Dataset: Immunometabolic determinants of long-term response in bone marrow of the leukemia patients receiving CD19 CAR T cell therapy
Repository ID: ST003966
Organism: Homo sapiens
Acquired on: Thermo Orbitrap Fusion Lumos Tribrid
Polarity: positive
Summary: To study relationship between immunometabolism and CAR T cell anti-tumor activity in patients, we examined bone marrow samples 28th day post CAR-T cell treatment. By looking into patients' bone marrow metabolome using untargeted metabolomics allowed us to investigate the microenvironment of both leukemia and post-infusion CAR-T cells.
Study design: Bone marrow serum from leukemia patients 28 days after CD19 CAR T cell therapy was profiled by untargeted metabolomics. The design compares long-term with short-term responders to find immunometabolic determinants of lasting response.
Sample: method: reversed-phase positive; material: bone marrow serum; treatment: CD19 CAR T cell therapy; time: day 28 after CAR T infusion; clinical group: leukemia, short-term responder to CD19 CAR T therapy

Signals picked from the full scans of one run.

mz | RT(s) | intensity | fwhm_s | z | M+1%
113.964 | 98 | 1.8e6 | 9 | - | -
202.119 | 98 | 1.7e6 | 4 | - | -
241.155 | 98 | 1.5e6 | 9 | 1 | 14
137.987 | 98 | 1.4e6 | 6 | - | -
194.118 | 98 | 1.1e6 | 5 | - | -
129.052 | 98 | 7.2e5 | 3 | - | -
323.169 | 98 | 1.5e6 | 2 | - | -
200.128 | 98 | 1.4e6 | 2 | - | -
140.982 | 98 | 1.1e6 | 5 | 1 | 12
112.050 | 98 | 7.0e5 | 3 | - | -
192.069 | 99 | 2.6e6 | 2 | - | -
148.097 | 99 | 2.0e6 | 3 | - | -
266.170 | 99 | 1.5e6 | 2 | - | -
137.060 | 99 | 1.4e6 | 2 | - | -
248.149 | 99 | 1.3e6 | 4 | - | -
194.085 | 99 | 9.7e5 | 2 | - | -
121.065 | 100 | 3.8e6 | 2 | - | -
113.035 | 100 | 2.8e6 | 2 | - | -
118.065 | 100 | 2.6e6 | 2 | 1 | 9
204.063 | 100 | 2.5e6 | 3 | 1 | 9
363.155 | 100 | 1.3e6 | 2 | - | -
227.998 | 100 | 1.1e6 | 3 | - | -
699.162 | 100 | 9.9e5 | 2 | - | -
527.083 | 100 | 9.0e5 | 3 | - | -
183.079 | 100 | 8.6e5 | 2 | - | -
518.088 | 100 | 8.0e5 | 3 | - | -
552.094 | 100 | 7.3e5 | 3 | - | -
109.065 | 100 | 6.9e5 | 3 | - | -
288.189 | 100 | 3.6e6 | 2 | 1 | 11
344.134 | 100 | 1.2e6 | 3 | 1 | 16
326.123 | 100 | 8.7e5 | 3 | - | -
183.077 | 100 | 6.7e5 | 3 | - | -
125.986 | 101 | 1.2e6 | 3 | - | -
120.024 | 102 | 6.8e5 | 2 | - | -
137.987 | 103 | 1.8e6 | 5 | - | -
200.128 | 103 | 1.5e6 | 3 | 1 | 12
138.986 | 104 | 1.7e6 | 13 | - | -
140.982 | 104 | 1.4e6 | 9 | - | -
120.024 | 104 | 7.5e5 | 8 | - | -
113.964 | 105 | 2.5e6 | 29 | - | -
190.993 | 105 | 1.1e6 | 11 | - | -
128.951 | 105 | 8.7e5 | 7 | - | -
322.077 | 105 | 2.2e6 | 4 | 1 | 14
130.008 | 105 | 1.4e6 | 5 | - | -
344.059 | 105 | 1.1e6 | 4 | 1 | 13
162.998 | 106 | 9.4e5 | 59 | - | -
171.113 | 106 | 3.3e6 | 3 | 1 | 9
231.084 | 106 | 9.5e5 | 3 | - | -
196.178 | 108 | 1.8e6 | 3 | 1 | 12
244.023 | 108 | 9.4e5 | 5 | - | -
283.058 | 108 | 4.3e6 | 3 | 1 | 9
202.997 | 108 | 2.5e6 | 5 | - | -
405.110 | 108 | 1.3e6 | 3 | 1 | 16
316.033 | 108 | 1.3e6 | 3 | 1 | 10
420.074 | 108 | 1.2e6 | 3 | 1 | 19
267.080 | 108 | 1.2e6 | 3 | 1 | 15
218.005 | 108 | 1.1e6 | 5 | 1 | 10
299.030 | 108 | 1.0e6 | 3 | 1 | 12
287.080 | 108 | 1.0e6 | 3 | 1 | 12
305.043 | 108 | 9.1e5 | 3 | - | -
167.023 | 108 | 8.0e5 | 5 | - | -
306.042 | 108 | 7.9e5 | 3 | - | -
226.013 | 108 | 7.0e5 | 5 | - | -
222.984 | 108 | 7.0e5 | 5 | - | -
202.032 | 109 | 1.5e6 | 6 | - | -
140.982 | 112 | 1.5e6 | 3 | - | -
128.951 | 112 | 8.9e5 | 4 | - | -
130.008 | 113 | 1.3e6 | 2 | 1 | 4
137.987 | 114 | 2.0e6 | 10 | - | -
120.024 | 114 | 6.9e5 | 5 | - | -
130.008 | 116 | 1.5e6 | 3 | - | -
182.985 | 116 | 8.0e5 | 160 | 1 | 12
125.986 | 117 | 1.2e6 | 5 | 1 | 5
141.959 | 118 | 3.4e6 | 29 | - | -
140.982 | 118 | 1.6e6 | 6 | - | -
130.008 | 118 | 1.5e6 | 9 | - | -
128.951 | 118 | 9.9e5 | 6 | - | -
120.024 | 118 | 7.8e5 | 7 | - | -
137.987 | 119 | 2.2e6 | 5 | - | -
125.986 | 119 | 1.3e6 | 5 | - | -
152.057 | 121 | 5.8e6 | 3 | 1 | 7
240.073 | 121 | 1.3e6 | 5 | 1 | 7
262.038 | 121 | 7.3e5 | 6 | 1 | 13
184.992 | 122 | 1.8e6 | 4 | - | -
212.987 | 122 | 1.0e6 | 5 | - | -
140.982 | 123 | 1.5e6 | 5 | 1 | 12
128.951 | 123 | 9.5e5 | 7 | - | -
137.987 | 124 | 2.1e6 | 5 | - | -
154.084 | 124 | 1.0e6 | 4 | - | -
140.982 | 127 | 1.6e6 | 3 | - | -
167.163 | 128 | 3.1e6 | 5 | 1 | 8
128.951 | 128 | 9.9e5 | 7 | - | -
120.024 | 128 | 7.0e5 | 6 | - | -
140.982 | 129 | 1.8e6 | 2 | - | -
137.987 | 129 | 2.5e6 | 10 | - | -
138.986 | 129 | 2.1e6 | 22 | - | -
130.008 | 130 | 1.6e6 | 14 | - | -
125.986 | 130 | 1.5e6 | 8 | 1 | 5
130.966 | 130 | 7.8e5 | 69 | - | -
125.986 | 132 | 1.4e6 | 6 | - | -
